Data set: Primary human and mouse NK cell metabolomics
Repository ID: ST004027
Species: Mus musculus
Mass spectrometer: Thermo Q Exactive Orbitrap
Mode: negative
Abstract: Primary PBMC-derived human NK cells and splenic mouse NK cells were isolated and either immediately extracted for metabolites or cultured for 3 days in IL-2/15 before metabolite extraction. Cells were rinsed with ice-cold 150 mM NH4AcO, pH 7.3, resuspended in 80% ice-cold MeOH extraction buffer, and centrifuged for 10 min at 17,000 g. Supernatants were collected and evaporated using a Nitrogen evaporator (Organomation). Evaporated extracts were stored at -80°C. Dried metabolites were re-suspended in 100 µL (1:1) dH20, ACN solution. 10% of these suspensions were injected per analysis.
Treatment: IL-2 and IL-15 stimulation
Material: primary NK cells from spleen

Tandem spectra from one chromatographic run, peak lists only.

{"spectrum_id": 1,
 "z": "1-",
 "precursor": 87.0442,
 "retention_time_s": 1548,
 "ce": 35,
 "m_z": [87.0077, 87.0441],
 "ab": [7, 100]}

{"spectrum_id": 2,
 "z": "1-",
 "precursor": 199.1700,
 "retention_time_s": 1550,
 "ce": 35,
 "m_z": [58.9926, 68.9945, 79.0544, 91.0787, 128.9961, 137.0958, 146.9865, 155.1073, 174.0328, 199.1700],
 "ab": [8, 10, 2, 3, 36, 2, 4, 6, 3, 100]}

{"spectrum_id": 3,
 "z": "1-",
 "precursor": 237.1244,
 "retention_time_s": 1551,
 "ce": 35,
 "m_z": [91.0770, 166.0537, 193.1350, 237.1252],
 "ab": [11, 79, 24, 100]}

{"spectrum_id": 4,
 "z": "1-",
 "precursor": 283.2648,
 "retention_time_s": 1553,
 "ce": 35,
 "m_z": [106.1949, 115.8810, 126.3741, 163.3149, 223.4308, 283.2645],
 "ab": [2, 2, 2, 3, 2, 100]}

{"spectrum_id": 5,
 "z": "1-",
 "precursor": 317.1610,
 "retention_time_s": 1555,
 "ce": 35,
 "m_z": [73.0284, 78.0213, 87.0078, 91.0769, 143.0704, 151.1492, 210.9643, 237.1547, 317.1605],
 "ab": [33, 26, 100, 68, 33, 30, 30, 33, 62]}

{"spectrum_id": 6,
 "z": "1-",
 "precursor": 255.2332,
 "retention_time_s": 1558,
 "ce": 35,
 "m_z": [255.2026, 255.2334],
 "ab": [1, 100]}

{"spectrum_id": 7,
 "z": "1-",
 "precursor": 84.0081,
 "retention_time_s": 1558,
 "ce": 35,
 "m_z": [56.0985, 62.1863, 62.4670, 63.6012, 68.5378, 78.0272],
 "ab": [89, 81, 77, 88, 100, 80]}

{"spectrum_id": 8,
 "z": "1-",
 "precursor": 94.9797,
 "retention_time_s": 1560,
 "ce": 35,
 "m_z": [76.9689, 94.9796],
 "ab": [100, 25]}

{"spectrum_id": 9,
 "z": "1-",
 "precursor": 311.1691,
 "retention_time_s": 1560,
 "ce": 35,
 "m_z": [91.0778, 164.1581, 183.0127, 235.1674, 311.1692],
 "ab": [7, 4, 8, 4, 100]}

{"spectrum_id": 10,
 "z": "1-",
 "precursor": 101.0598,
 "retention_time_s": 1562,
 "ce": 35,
 "m_z": [56.9946, 60.9920, 101.0598],
 "ab": [1, 2, 100]}

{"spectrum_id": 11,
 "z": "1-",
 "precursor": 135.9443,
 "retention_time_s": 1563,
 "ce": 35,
 "m_z": [109.9411, 135.9442],
 "ab": [100, 62]}

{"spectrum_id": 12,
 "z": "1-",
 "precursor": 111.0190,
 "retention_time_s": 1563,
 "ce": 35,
 "m_z": [67.0179, 74.8742, 78.8905, 111.0191],
 "ab": [1, 1, 1, 100]}

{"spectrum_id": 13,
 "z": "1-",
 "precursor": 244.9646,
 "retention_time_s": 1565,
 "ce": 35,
 "m_z": [57.0336, 60.9923, 87.0078, 91.0792],
 "ab": [100, 68, 71, 78]}

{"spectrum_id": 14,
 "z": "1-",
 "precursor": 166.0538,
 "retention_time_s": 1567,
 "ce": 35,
 "m_z": [68.9947, 79.9563, 80.9641, 166.0538],
 "ab": [4, 38, 4, 100]}

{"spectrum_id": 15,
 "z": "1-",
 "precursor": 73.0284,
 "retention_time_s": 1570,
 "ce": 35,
 "m_z": [72.9921, 73.0284],
 "ab": [2, 100]}

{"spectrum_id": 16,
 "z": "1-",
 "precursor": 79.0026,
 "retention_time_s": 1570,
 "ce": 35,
 "m_z": [60.9920],
 "ab": [100]}

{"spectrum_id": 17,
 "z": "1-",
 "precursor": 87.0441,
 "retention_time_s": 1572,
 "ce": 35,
 "m_z": [87.0078, 87.0441],
 "ab": [6, 100]}

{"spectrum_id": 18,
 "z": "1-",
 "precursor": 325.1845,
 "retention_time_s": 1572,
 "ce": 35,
 "m_z": [51.9734, 59.9387, 91.0778, 149.0034, 237.8708, 246.1598, 325.1852],
 "ab": [5, 4, 9, 5, 5, 8, 100]}

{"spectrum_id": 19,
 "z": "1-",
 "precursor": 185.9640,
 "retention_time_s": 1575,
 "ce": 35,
 "m_z": [60.9918, 91.0788, 101.9319, 115.9608, 120.1560],
 "ab": [100, 58, 50, 85, 46]}

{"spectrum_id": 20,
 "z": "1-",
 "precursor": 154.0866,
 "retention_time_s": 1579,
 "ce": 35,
 "m_z": [59.0128, 89.8795, 91.0760, 91.0807, 111.0440, 154.0866],
 "ab": [12, 9, 24, 9, 11, 100]}

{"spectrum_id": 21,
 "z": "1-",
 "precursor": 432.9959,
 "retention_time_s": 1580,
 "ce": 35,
 "m_z": [60.9920, 91.0784],
 "ab": [100, 5]}

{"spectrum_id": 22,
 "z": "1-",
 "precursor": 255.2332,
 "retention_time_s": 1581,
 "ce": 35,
 "m_z": [255.1902, 255.2025, 255.2335],
 "ab": [1, 1, 100]}

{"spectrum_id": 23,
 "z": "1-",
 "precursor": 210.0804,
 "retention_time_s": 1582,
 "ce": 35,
 "m_z": [79.9564, 166.0538],
 "ab": [8, 100]}

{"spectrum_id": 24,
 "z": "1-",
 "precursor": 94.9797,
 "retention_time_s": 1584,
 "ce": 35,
 "m_z": [76.9690, 94.9797],
 "ab": [100, 27]}

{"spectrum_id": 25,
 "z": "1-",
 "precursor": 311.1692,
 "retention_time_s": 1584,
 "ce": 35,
 "m_z": [91.0782, 156.9923, 183.0120, 274.8814, 311.1692],
 "ab": [5, 3, 8, 5, 100]}

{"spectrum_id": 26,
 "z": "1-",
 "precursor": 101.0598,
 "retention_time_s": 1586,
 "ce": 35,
 "m_z": [56.9946, 60.9920, 101.0598],
 "ab": [2, 2, 100]}

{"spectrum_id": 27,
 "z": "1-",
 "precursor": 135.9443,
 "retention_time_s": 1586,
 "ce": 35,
 "m_z": [109.9411, 135.9443],
 "ab": [100, 67]}

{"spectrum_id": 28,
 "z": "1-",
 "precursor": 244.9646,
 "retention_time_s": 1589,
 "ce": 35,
 "m_z": [57.0335, 60.9921, 121.9713, 130.9655, 166.0565],
 "ab": [100, 53, 58, 58, 63]}

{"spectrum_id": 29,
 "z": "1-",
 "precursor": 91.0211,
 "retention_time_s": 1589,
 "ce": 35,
 "m_z": [59.0129, 74.9897, 75.9612, 91.0210],
 "ab": [3, 100, 13, 19]}

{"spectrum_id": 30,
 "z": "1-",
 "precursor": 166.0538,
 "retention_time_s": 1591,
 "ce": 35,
 "m_z": [68.9947, 79.9563, 80.9641, 166.0538],
 "ab": [3, 36, 3, 100]}

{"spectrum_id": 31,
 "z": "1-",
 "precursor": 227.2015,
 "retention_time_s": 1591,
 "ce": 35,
 "m_z": [53.0328, 71.0946, 73.0283, 80.1019, 87.0077, 91.0791, 113.0238, 205.8322, 227.2018],
 "ab": [3, 3, 6, 3, 4, 7, 3, 3, 100]}

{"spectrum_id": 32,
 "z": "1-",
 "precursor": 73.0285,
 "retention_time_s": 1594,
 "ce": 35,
 "m_z": [57.9482, 73.0285],
 "ab": [1, 100]}

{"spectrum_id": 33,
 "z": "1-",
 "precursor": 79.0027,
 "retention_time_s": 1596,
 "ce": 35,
 "m_z": [60.9920],
 "ab": [100]}

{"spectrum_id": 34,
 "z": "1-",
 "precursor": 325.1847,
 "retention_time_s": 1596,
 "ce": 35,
 "m_z": [91.0792, 166.9598, 212.1083, 217.2337, 325.1837],
 "ab": [13, 6, 9, 7, 100]}

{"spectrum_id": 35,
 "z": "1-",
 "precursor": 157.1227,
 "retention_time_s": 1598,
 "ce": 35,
 "m_z": [87.0077, 95.0494, 97.0645, 108.0042, 113.0600, 113.0962, 129.0550, 132.9776, 139.0757, 157.1229],
 "ab": [3, 2, 1, 1, 8, 2, 1, 1, 1, 100]}

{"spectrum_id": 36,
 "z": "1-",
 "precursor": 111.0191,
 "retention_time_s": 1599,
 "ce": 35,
 "m_z": [83.0492, 91.0764, 111.0191],
 "ab": [1, 1, 100]}

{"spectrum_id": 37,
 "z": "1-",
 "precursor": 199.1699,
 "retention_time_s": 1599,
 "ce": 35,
 "m_z": [57.9014, 58.9928, 68.9947, 124.9303, 128.9962, 146.9861, 151.0589, 155.1070, 162.9212, 199.1700],
 "ab": [2, 12, 11, 2, 35, 4, 3, 7, 3, 100]}

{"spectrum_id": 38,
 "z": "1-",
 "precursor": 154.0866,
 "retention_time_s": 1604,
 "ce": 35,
 "m_z": [50.0488, 69.0004, 69.8932, 72.9291, 88.0859, 110.0603, 111.0447, 111.0808, 154.0868],
 "ab": [9, 11, 9, 10, 11, 13, 19, 14, 100]}

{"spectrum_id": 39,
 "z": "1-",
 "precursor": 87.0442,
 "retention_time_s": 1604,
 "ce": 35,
 "m_z": [87.0078, 87.0441],
 "ab": [7, 100]}

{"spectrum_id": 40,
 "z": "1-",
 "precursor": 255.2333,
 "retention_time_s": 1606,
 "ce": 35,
 "m_z": [255.1235, 255.2025, 255.2334],
 "ab": [1, 1, 100]}

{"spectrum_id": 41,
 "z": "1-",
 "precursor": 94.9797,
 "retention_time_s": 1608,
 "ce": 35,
 "m_z": [76.9690, 94.9797],
 "ab": [100, 27]}

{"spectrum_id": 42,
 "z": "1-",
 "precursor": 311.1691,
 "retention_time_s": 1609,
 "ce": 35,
 "m_z": [60.0405, 60.9919, 91.0756, 106.9059, 183.0113, 243.9953, 259.0644, 311.1691],
 "ab": [3, 7, 6, 4, 8, 4, 4, 100]}

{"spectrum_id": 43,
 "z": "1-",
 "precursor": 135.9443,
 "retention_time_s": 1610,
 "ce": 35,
 "m_z": [109.9411, 135.9443],
 "ab": [100, 69]}

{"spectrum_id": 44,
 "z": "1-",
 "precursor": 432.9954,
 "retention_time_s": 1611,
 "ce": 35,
 "m_z": [60.9920],
 "ab": [100]}

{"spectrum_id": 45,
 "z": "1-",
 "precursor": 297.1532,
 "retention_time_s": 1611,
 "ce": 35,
 "m_z": [91.0797, 183.0113, 280.1844, 297.1529],
 "ab": [8, 9, 8, 100]}

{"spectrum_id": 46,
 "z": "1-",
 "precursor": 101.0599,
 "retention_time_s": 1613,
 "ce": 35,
 "m_z": [56.9947, 60.9921, 91.0754, 101.0599],
 "ab": [2, 3, 1, 100]}

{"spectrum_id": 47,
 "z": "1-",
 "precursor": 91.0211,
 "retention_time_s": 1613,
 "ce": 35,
 "m_z": [59.0127, 74.9897, 75.9612, 91.0211],
 "ab": [4, 100, 16, 18]}

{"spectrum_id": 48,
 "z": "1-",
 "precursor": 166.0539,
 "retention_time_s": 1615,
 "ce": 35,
 "m_z": [68.9947, 79.9563, 80.9641, 166.0538],
 "ab": [3, 37, 4, 100]}

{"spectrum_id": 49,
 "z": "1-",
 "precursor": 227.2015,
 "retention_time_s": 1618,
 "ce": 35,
 "m_z": [50.0438, 64.9291, 73.0284, 74.9475, 91.0781, 129.0551, 217.0291, 219.7582, 227.2018],
 "ab": [2, 3, 3, 3, 3, 3, 3, 3, 100]}

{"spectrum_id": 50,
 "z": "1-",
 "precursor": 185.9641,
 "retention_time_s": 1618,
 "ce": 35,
 "m_z": [60.9920, 77.0733, 91.0778, 114.9569, 115.9605, 144.0884],
 "ab": [100, 40, 54, 58, 79, 48]}

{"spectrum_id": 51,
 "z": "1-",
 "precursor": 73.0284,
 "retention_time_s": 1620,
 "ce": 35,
 "m_z": [66.9894, 73.0284],
 "ab": [1, 100]}

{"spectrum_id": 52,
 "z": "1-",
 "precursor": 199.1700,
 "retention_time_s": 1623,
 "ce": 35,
 "m_z": [58.9927, 68.9945, 111.0809, 128.9961, 136.8547, 146.9864, 155.1073, 199.1700],
 "ab": [10, 10, 3, 38, 2, 5, 3, 100]}

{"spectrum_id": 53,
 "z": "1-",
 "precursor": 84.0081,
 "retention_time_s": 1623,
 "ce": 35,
 "m_z": [59.6794, 67.7399, 79.2513],
 "ab": [88, 98, 100]}

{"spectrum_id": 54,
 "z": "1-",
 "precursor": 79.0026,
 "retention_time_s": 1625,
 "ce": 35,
 "m_z": [60.9920],
 "ab": [100]}

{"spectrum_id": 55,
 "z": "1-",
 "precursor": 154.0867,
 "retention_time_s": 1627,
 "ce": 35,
 "m_z": [56.9542, 59.0128, 61.0517, 91.0767, 154.0868],
 "ab": [10, 13, 10, 23, 100]}

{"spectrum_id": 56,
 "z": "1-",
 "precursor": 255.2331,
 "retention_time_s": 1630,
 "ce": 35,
 "m_z": [255.2029, 255.2334],
 "ab": [1, 100]}

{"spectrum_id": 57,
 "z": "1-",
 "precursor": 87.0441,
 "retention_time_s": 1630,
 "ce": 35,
 "m_z": [67.5693, 68.5410, 84.9368, 87.0441],
 "ab": [1, 1, 1, 100]}

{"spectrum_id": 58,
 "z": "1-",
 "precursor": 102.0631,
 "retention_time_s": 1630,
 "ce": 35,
 "m_z": [57.0335, 59.0240, 60.9920, 102.0632],
 "ab": [5, 3, 65, 100]}

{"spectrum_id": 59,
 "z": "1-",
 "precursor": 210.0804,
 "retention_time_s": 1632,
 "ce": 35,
 "m_z": [79.9564, 166.0539],
 "ab": [6, 100]}

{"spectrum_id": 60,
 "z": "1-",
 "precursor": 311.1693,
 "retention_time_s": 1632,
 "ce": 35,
 "m_z": [91.0776, 183.0111, 237.7787, 311.1693],
 "ab": [11, 8, 4, 100]}
